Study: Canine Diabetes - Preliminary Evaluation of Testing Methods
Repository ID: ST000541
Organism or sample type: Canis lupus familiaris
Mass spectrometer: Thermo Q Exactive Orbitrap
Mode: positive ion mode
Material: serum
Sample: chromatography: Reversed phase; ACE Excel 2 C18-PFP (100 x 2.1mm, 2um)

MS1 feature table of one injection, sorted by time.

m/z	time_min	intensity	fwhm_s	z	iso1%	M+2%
176.972	1.60	1.7e5	57	-	-	-
217.129	1.60	1.7e5	4	-	-	-
116.528	1.60	1.4e5	4	-	-	-
169.060	1.60	1.3e5	6	-	-	-
138.055	1.60	9.7e4	6	-	-	-
539.170	1.61	1.7e5	3	-	-	-
154.061	1.61	1.4e5	4	-	-	-
259.128	1.61	1.3e5	6	-	-	-
266.074	1.61	1.3e5	4	-	-	-
163.047	1.61	9.6e4	4	-	-	-
123.518	1.64	3.5e5	4	-	-	-
135.026	1.64	2.2e5	5	-	-	-
114.513	1.64	1.1e5	5	-	-	-
131.034	1.65	8.7e5	5	-	-	-
149.081	1.65	1.8e5	5	-	-	-
126.020	1.65	1.5e5	5	-	-	-
180.099	1.65	1.2e5	4	-	-	-
148.060	1.65	1.1e5	4	-	-	-
153.016	1.65	1.1e5	5	-	-	-
214.986	1.65	1.0e5	5	-	-	-
109.520	1.65	9.6e4	5	-	-	-
111.092	1.67	3.2e5	4	-	-	-
115.047	1.67	1.2e5	3	-	-	-
86.096	1.67	1.1e5	5	-	-	-
168.015	1.67	9.9e4	5	-	-	-
106.041	1.67	9.6e4	3	-	-	-
175.027	1.67	9.3e4	3	-	-	-
118.050	1.68	3.6e5	5	-	-	-
140.031	1.68	9.9e4	4	-	-	-
108.021	1.68	8.4e4	5	-	-	-
117.026	1.68	7.7e4	4	-	-	-
155.081	1.70	4.2e5	3	-	-	-
269.124	1.70	1.9e5	4	-	-	-
227.138	1.71	1.6e5	4	-	-	-
125.032	1.71	1.6e5	4	-	-	-
260.087	1.72	2.1e5	3	-	-	-
128.045	1.72	1.3e5	5	-	-	-
162.076	1.74	8.0e5	4	1	6	-
172.040	1.74	5.5e5	5	1	6	4
195.116	1.74	1.8e5	6	-	-	-
